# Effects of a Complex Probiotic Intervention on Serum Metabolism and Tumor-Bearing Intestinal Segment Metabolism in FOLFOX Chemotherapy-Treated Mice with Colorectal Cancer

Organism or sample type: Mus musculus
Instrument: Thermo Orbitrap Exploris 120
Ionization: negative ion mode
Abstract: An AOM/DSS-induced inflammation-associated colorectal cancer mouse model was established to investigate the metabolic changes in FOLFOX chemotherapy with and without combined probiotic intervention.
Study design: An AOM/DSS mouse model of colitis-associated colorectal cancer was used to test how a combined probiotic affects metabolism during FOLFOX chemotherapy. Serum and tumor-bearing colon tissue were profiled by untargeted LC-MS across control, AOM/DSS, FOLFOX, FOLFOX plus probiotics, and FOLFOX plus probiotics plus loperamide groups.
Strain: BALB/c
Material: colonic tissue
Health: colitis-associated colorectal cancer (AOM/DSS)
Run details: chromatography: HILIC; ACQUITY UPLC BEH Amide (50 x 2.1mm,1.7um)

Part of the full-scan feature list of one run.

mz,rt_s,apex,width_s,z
273.980,29,2.6e5,5,-
597.266,29,2.5e5,3,-
375.289,29,2.1e5,3,-
381.240,29,1.9e5,3,-
344.985,30,1.4e6,4,-
416.969,30,1.3e6,4,1
257.027,30,1.1e6,4,-
455.315,30,1.1e6,5,1
210.985,30,1.0e6,4,-
135.029,30,8.6e5,5,-
644.936,30,8.0e5,3,-
273.001,30,6.6e5,4,-
591.008,30,6.2e5,2,-
840.955,30,5.5e5,3,-
501.947,30,5.4e5,4,-
251.999,30,5.1e5,5,-
214.995,30,4.8e5,4,-
856.928,30,4.2e5,2,-
948.578,30,4.1e5,5,-
239.016,30,3.9e5,3,-
673.281,30,3.4e5,3,-
194.990,30,3.3e5,4,-
262.983,30,3.3e5,3,-
198.933,30,3.0e5,4,-
216.944,30,3.0e5,3,-
946.563,30,2.6e5,5,-
818.972,30,2.6e5,3,-
937.525,30,2.5e5,5,-
181.011,30,2.3e5,6,-
343.991,30,2.1e5,3,-
515.194,30,2.0e5,3,-
286.934,30,1.7e5,3,-
422.978,30,1.5e5,3,-
143.034,30,1.4e5,5,-
541.226,30,5.4e5,4,-
217.970,30,4.0e5,4,-
485.973,30,3.2e5,4,-
400.027,30,2.6e5,3,-
517.921,30,2.4e5,3,-
482.998,30,2.4e5,3,-
368.001,30,2.0e5,4,-
563.209,30,1.8e5,3,-
713.940,30,1.6e5,3,-
151.006,30,1.5e5,3,-
156.990,31,1.5e6,10,-
109.040,31,9.0e5,16,-
168.102,31,8.4e5,4,-
106.041,31,8.2e5,13,-
83.025,31,7.3e5,40,-
296.007,31,6.9e5,4,-
201.025,31,6.4e5,11,-
143.991,31,5.0e5,9,-
469.294,31,3.3e5,5,-
912.522,31,3.2e5,13,-
271.006,31,2.8e5,4,-
227.128,31,2.2e5,15,-
127.076,31,1.6e5,5,-
381.263,31,1.6e5,5,-
315.253,32,7.1e5,5,1
111.947,32,7.0e5,21,-
207.050,32,5.4e5,5,-
89.026,32,4.6e5,4,-
174.055,32,4.3e5,3,-
114.056,32,2.4e5,21,-
381.030,32,2.3e5,5,-
531.297,32,2.1e5,4,-
949.583,32,1.6e5,4,-
147.029,32,1.2e6,4,-
187.133,32,7.1e5,5,-
185.117,32,4.9e5,7,-
970.561,32,4.0e5,10,1
399.183,32,3.1e5,3,-
255.087,32,1.7e5,4,-
193.022,33,6.5e5,2,-
962.536,33,4.9e5,3,-
475.198,33,3.4e5,6,-
497.166,33,2.6e5,3,-
285.035,33,2.4e5,3,-
939.538,33,2.4e5,5,-
440.227,33,2.2e5,6,-
974.593,33,2.1e5,13,-
175.097,33,1.5e5,5,-
379.247,34,1.2e6,5,1
998.593,34,1.1e6,4,1
918.592,34,9.7e5,2,-
113.024,34,9.6e5,3,-
442.243,34,8.3e5,3,1
101.024,34,8.2e5,7,-
132.074,34,6.9e5,15,-
416.229,34,4.5e5,8,-
982.599,34,3.7e5,2,-
996.577,34,3.6e5,4,-
241.071,34,3.3e5,3,-
827.553,34,3.2e5,3,-
457.331,34,3.0e5,4,-
209.031,34,2.9e5,6,-
964.552,34,2.8e5,7,-
187.097,34,2.7e5,13,-
156.066,34,2.3e5,5,-
194.049,34,1.8e5,3,-
179.055,34,1.7e5,36,-
941.558,34,1.6e5,5,-
226.082,34,1.6e5,3,-
894.621,34,1.3e6,3,1
871.578,34,1.2e6,4,1
850.594,34,1.1e6,4,1
890.590,34,8.4e5,3,-
848.579,34,7.1e5,5,1
145.086,34,6.0e5,5,-
80.279,34,5.4e5,3,-
936.521,34,3.9e5,8,-
869.568,34,3.5e5,4,-
855.583,34,3.4e5,4,1
874.594,34,2.5e5,3,-
917.578,34,2.4e5,3,-
978.568,34,2.3e5,3,1
151.039,34,2.2e5,7,-
994.561,34,2.0e5,4,-
175.072,34,1.8e5,3,-
115.040,35,1.5e6,15,-
147.011,35,7.9e5,8,-
896.637,35,7.5e5,3,1
96.512,35,5.3e5,3,-
854.627,35,5.0e5,3,1
798.539,35,4.5e5,3,-
888.573,35,3.9e5,3,-
304.077,35,3.7e5,3,-
854.585,35,3.2e5,5,-
876.609,35,2.8e5,4,-
96.624,35,2.7e5,3,-
867.548,35,2.3e5,3,-
270.206,35,2.1e5,3,-
523.244,35,1.8e5,8,-
276.028,35,1.6e5,12,-
641.088,35,1.4e5,15,-
241.082,36,1.1e6,3,-
939.570,36,1.1e6,5,-
843.548,36,1.0e6,5,1
83.058,36,8.9e5,3,-
760.525,36,8.6e5,4,1
938.542,36,8.6e5,7,-
744.495,36,8.4e5,3,1
838.557,36,8.4e5,4,1
828.610,36,8.0e5,5,1
83.282,36,7.8e5,3,-
83.394,36,7.1e5,4,-
93.398,36,7.0e5,4,-
85.837,36,6.9e5,4,-
928.552,36,6.6e5,3,-
954.569,36,5.9e5,5,1
734.509,36,5.8e5,4,-
142.060,36,5.8e5,4,-
301.103,36,5.2e5,3,-
952.552,36,5.1e5,3,-
920.524,36,5.0e5,4,1
956.583,36,3.6e5,3,-
321.090,36,3.5e5,6,-
830.629,36,3.5e5,3,-
83.505,36,3.5e5,4,-
93.509,36,3.3e5,4,-
85.948,36,3.3e5,3,-
86.061,36,3.2e5,3,-
963.569,36,3.2e5,4,-
935.535,36,3.1e5,3,-
810.505,36,2.8e5,3,-
811.518,36,2.7e5,5,-
477.260,36,2.7e5,7,-
201.149,36,2.6e5,7,-
183.102,36,2.4e5,7,-
241.143,36,2.3e5,6,-
131.993,36,1.8e5,21,-
530.323,36,1.4e5,6,-
829.568,36,1.4e5,3,-
205.071,36,1.3e5,5,-
193.001,36,1.3e5,11,-
913.554,36,1.4e6,6,1
533.287,36,1.2e6,6,1
937.553,36,1.2e6,5,-
479.276,36,1.2e6,14,1
315.195,36,1.2e6,7,1
80.391,36,1.1e6,4,-
1074.733,36,9.5e5,4,1
940.558,36,9.2e5,6,-
896.525,36,9.1e5,4,1
694.479,36,7.8e5,4,1
145.050,36,7.5e5,4,-
708.495,36,7.4e5,4,1
1100.747,36,7.4e5,3,1
941.582,36,6.1e5,4,1
847.578,36,6.0e5,5,-
1098.734,36,5.9e5,3,1
1102.762,36,5.5e5,3,1
732.495,36,5.4e5,4,1
922.538,36,5.4e5,4,1
233.117,36,5.3e5,5,-
422.326,36,5.2e5,3,-
911.536,36,5.1e5,4,-
495.307,36,4.1e5,5,-
718.478,36,4.0e5,5,1
1118.758,36,4.0e5,3,-
84.947,36,3.6e5,5,-
972.576,36,3.5e5,5,1
87.838,36,3.0e5,4,-
965.595,36,2.9e5,3,-
393.226,36,2.6e5,9,-
180.015,36,2.5e5,5,-
520.244,36,2.4e5,11,-
87.614,36,2.3e5,3,-
93.622,36,2.2e5,4,-
785.505,36,2.1e5,5,-
966.573,36,1.8e5,7,-
85.059,36,1.6e5,3,-
87.951,36,1.4e5,6,-
804.610,37,1.5e6,7,1
155.020,37,1.3e6,6,-
802.596,37,1.0e6,6,1
786.504,37,9.6e5,5,1
535.302,37,7.2e5,5,-
493.291,37,6.8e5,5,1
85.171,37,6.8e5,5,-
760.489,37,5.3e5,4,1
512.267,37,5.2e5,5,-
202.090,37,4.6e5,5,-
84.723,37,4.4e5,4,-
830.584,37,3.2e5,9,1
537.319,37,3.0e5,4,-
85.283,37,2.9e5,5,-
161.081,37,2.3e5,7,-
84.835,37,2.0e5,3,-
455.227,37,2.0e5,3,-
80.503,37,1.9e5,3,-
712.526,37,1.8e5,3,-
260.034,37,1.8e5,11,-
189.128,37,1.8e5,6,-
478.282,37,1.5e5,7,-
127.112,37,1.5e5,3,-
736.489,38,1.2e6,5,1
814.557,38,1.1e6,7,1
794.572,38,1.0e6,6,1
90.955,38,5.5e5,7,-
696.494,38,5.4e5,5,1
929.549,38,5.3e5,9,1
957.581,38,5.2e5,8,-
90.731,38,5.2e5,7,-
953.549,38,4.7e5,9,-
339.057,38,4.4e5,3,-
467.276,38,4.3e5,5,-
300.038,38,3.8e5,8,-
82.057,38,3.1e5,4,-
90.842,38,2.6e5,6,-
832.602,38,2.6e5,7,1
91.066,38,2.5e5,6,-
812.543,38,2.3e5,5,-
823.568,38,2.2e5,13,-
981.581,38,2.1e5,8,-
103.035,38,2.0e5,23,-
889.556,38,1.9e5,6,-
213.112,38,1.9e5,9,-
686.511,38,1.6e5,5,-
293.095,38,1.4e5,3,-
257.138,38,1.3e5,5,-
672.495,38,9.1e5,7,1
387.193,38,4.7e5,7,-
805.572,38,3.2e5,7,1
179.034,38,2.7e5,9,-
916.556,38,2.6e5,9,-
946.562,38,2.6e5,7,-
454.225,38,2.3e5,3,-
453.261,38,1.6e5,5,-
131.071,39,1.3e6,7,-
329.232,39,1.3e6,7,1
948.581,39,3.0e5,13,-
475.199,39,2.0e5,5,-
159.102,40,1.3e6,6,-
101.060,40,9.6e5,4,-
157.086,40,9.2e5,5,-
776.582,40,7.3e5,5,1
125.060,40,3.5e5,3,-
958.572,40,3.4e5,11,-
383.242,40,3.2e5,6,-
915.559,40,2.8e5,4,-
87.840,40,2.6e5,7,-
954.539,40,2.4e5,6,-
956.552,40,2.2e5,9,-
392.227,40,1.8e5,7,-
917.584,40,1.7e5,3,-
88.064,40,1.2e5,3,-
804.571,40,6.1e5,8,-
525.232,40,4.4e5,9,1
290.062,40,4.1e5,5,-
191.013,40,2.4e5,25,-
891.571,40,2.3e5,6,-
97.040,40,2.2e5,29,-
217.034,40,2.0e5,7,-
920.546,40,1.8e5,8,-
327.217,40,1.4e5,8,-
890.541,40,1.2e5,3,-
542.258,41,1.1e6,5,1
227.066,41,1.1e6,4,-
788.541,41,7.6e5,4,-
287.087,41,5.4e5,4,-
119.036,41,3.1e5,4,-
802.555,41,2.6e5,5,1
257.175,41,1.6e5,6,-
807.586,41,1.4e5,7,-
716.520,42,1.4e6,9,1
821.562,42,1.3e6,13,1
819.549,42,9.7e5,12,1
778.554,42,6.0e5,5,1
712.489,42,5.1e5,9,1
381.124,42,4.8e5,6,-
931.568,42,3.4e5,11,-
318.129,42,2.6e5,5,-
152.986,42,2.6e5,5,-
133.050,42,2.3e5,7,-
934.570,42,2.0e5,5,-
287.222,42,1.9e5,4,-
932.550,42,1.8e5,5,-
305.238,42,1.6e5,12,-
294.046,42,1.6e5,7,-
495.273,42,1.6e5,11,-
188.020,42,1.5e5,26,-
74.024,42,1.4e5,25,-
96.009,42,1.4e5,29,-
297.242,42,1.4e5,6,-
350.144,42,1.3e5,3,-
225.112,42,1.4e6,6,1
151.061,42,1.1e6,5,-
389.268,42,9.1e5,5,1
793.534,42,8.0e5,9,1
187.133,42,7.6e5,7,-
498.288,42,6.5e5,13,1
795.544,42,5.9e5,9,1
688.490,42,5.3e5,8,1
392.118,42,4.3e5,5,-
905.551,42,3.8e5,9,-
112.003,42,3.5e5,29,-
472.290,42,3.3e5,9,-
439.231,42,3.1e5,3,-
304.103,42,2.7e5,4,-
449.289,42,2.7e5,4,-
470.274,42,2.6e5,10,-
163.112,42,2.2e5,6,-
82.954,42,1.9e5,27,-
122.981,42,1.9e5,15,-
90.018,42,1.8e5,5,-
686.474,42,1.8e5,7,-
397.258,42,1.6e5,15,-
365.068,42,1.6e5,3,-
518.274,42,1.5e5,3,-
295.226,42,1.2e5,5,-
279.080,43,5.0e5,5,-
293.050,43,4.0e5,7,-
949.612,43,3.9e5,9,-
543.240,43,3.2e5,9,-
260.040,43,3.1e5,6,-
921.582,43,2.8e5,7,1
494.271,43,2.6e5,8,-
286.092,43,2.0e5,3,-
446.274,43,1.8e5,7,-
340.079,43,1.6e5,11,-
908.551,43,1.6e5,10,-
118.014,44,1.0e6,19,-
130.014,44,8.8e5,21,-
846.576,44,5.7e5,7,-
765.547,44,4.9e5,5,-
416.154,44,3.3e5,6,-
932.590,44,3.2e5,9,1
930.573,44,2.5e5,8,-
484.216,44,1.8e5,7,-
971.596,44,1.3e5,7,-
185.118,44,1.3e5,7,-
975.625,44,1.2e5,5,-
177.040,44,1.4e6,8,-
250.056,44,1.0e6,14,-
91.055,44,6.1e5,6,-
433.217,44,5.9e5,4,-
135.045,44,4.9e5,6,-
761.579,44,3.3e5,22,-
416.191,44,3.1e5,3,-
296.991,44,2.8e5,11,-
311.167,44,2.6e5,26,-
923.593,44,2.4e5,7,-
907.568,44,2.3e5,7,-
326.086,44,1.9e5,3,-
450.205,44,1.8e5,7,-
471.106,44,1.8e5,8,-
470.122,44,1.6e5,3,-
699.297,44,1.6e5,8,-
306.082,44,1.3e5,8,-
88.004,45,1.2e6,23,-
183.015,45,7.2e5,19,-
249.062,45,5.6e5,5,-
162.040,45,4.1e5,15,-
314.017,45,3.9e5,10,-
947.597,45,3.3e5,9,-
320.097,45,2.4e5,11,-
950.615,45,2.2e5,7,-
417.138,45,2.1e5,4,-
904.557,45,2.1e5,10,-
